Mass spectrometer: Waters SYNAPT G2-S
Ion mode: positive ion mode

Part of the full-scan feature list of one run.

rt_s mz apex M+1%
1408 132.904 2.0e2 -
1413 269.914 5.7e2 -
1413 241.879 4.6e2 -
1413 246.861 4.6e2 -
1413 273.887 4.0e2 -
1413 367.821 3.6e2 -
1413 417.810 3.2e2 -
1413 212.919 2.4e2 -
1413 456.763 2.1e2 -
1413 315.851 1.9e2 -
1413 193.945 1.9e2 -
1413 303.885 1.8e2 -
1413 359.837 1.8e2 -
1416 329.842 7.8e2 -
1416 245.898 6.1e2 -
1416 251.899 4.4e2 -
1416 302.888 3.8e2 -
1416 241.888 3.8e2 -
1416 397.795 3.1e2 -
1416 355.802 2.1e2 -
1416 325.872 2.1e2 -
1416 457.799 1.6e2 -
1416 486.757 1.4e2 -
1421 239.879 5.6e2 -
1421 319.853 3.6e2 -
1421 397.832 3.6e2 -
1421 209.941 3.0e2 -
1421 242.880 3.0e2 -
1421 419.778 2.8e2 -
1421 320.863 2.6e2 -
1421 412.758 2.6e2 -
1421 281.098 2.6e2 -
1421 309.848 2.5e2 -
1421 165.913 2.3e2 -
1421 277.871 2.2e2 -
1421 219.858 1.8e2 -
1424 230.889 6.6e2 -
1424 367.836 5.7e2 -
1424 385.836 4.7e2 -
1424 412.765 2.9e2 -
1424 341.842 2.6e2 -
1424 501.762 2.5e2 -
1424 288.881 1.4e2 -
1429 269.910 7.1e2 -
1429 379.823 5.4e2 -
1429 246.888 4.4e2 -
1429 301.852 4.0e2 -
1429 325.832 3.6e2 -
1429 389.814 3.5e2 -
1429 417.776 2.9e2 -
1429 422.854 2.9e2 -
1429 461.773 2.8e2 -
1429 462.778 2.4e2 -
1429 425.823 2.3e2 -
1429 342.840 2.2e2 -
1429 197.909 1.6e2 -
1433 399.803 6.2e2 -
1433 127.039 2.4e2 -
1433 177.900 2.3e2 -
1433 345.825 2.2e2 -
1436 270.910 4.8e2 -
1436 217.863 4.6e2 -
1436 207.902 3.3e2 -
1436 237.868 2.9e2 -
1436 199.180 2.6e2 -
1436 413.790 2.3e2 -
1436 170.910 2.3e2 -
1436 484.761 1.9e2 -
1441 130.967 5.2e2 -
1441 314.877 5.2e2 -
1441 251.906 3.2e2 -
1441 268.883 3.1e2 -
1441 387.808 2.5e2 -
1441 327.846 2.1e2 -
1441 602.733 2.0e2 -
1444 241.891 3.4e2 -
1444 210.932 3.2e2 -
1444 195.121 2.7e2 -
1444 331.850 2.6e2 -
1444 418.879 2.3e2 -
1444 411.754 2.2e2 -
1449 185.888 3.6e2 -
1449 169.907 2.3e2 -
1449 281.101 2.2e2 -
1452 243.882 3.1e2 -
1452 256.929 2.6e2 -
1452 391.808 2.6e2 -
1452 280.906 2.5e2 -
1452 131.951 2.2e2 -
1452 155.974 1.8e2 -
1457 247.892 5.2e2 -
1457 314.880 4.0e2 -
1457 264.861 3.7e2 -
1457 185.884 3.1e2 -
1457 319.820 2.2e2 -
1457 481.744 1.9e2 -
1461 339.835 7.4e2 -
1461 357.836 5.5e2 -
1461 334.822 5.2e2 -
1461 367.839 4.8e2 -
1461 475.806 2.5e2 -
1464 360.885 7.6e2 -
1464 302.078 5.7e2 -
1464 429.239 3.1e2 -
1464 185.893 2.9e2 -
1464 193.916 2.5e2 -
1464 477.772 2.2e2 -
1464 389.784 1.8e2 -
1469 276.922 2.9e2 -
1469 393.828 2.0e2 -
1472 289.855 3.8e2 -
1472 141.071 2.8e2 -
1472 315.855 2.5e2 -
1472 235.877 2.5e2 -
1477 364.820 3.4e2 -
1477 170.097 2.3e2 -
1480 412.762 3.6e2 -
1480 484.767 2.6e2 -
1485 309.866 6.2e2 -
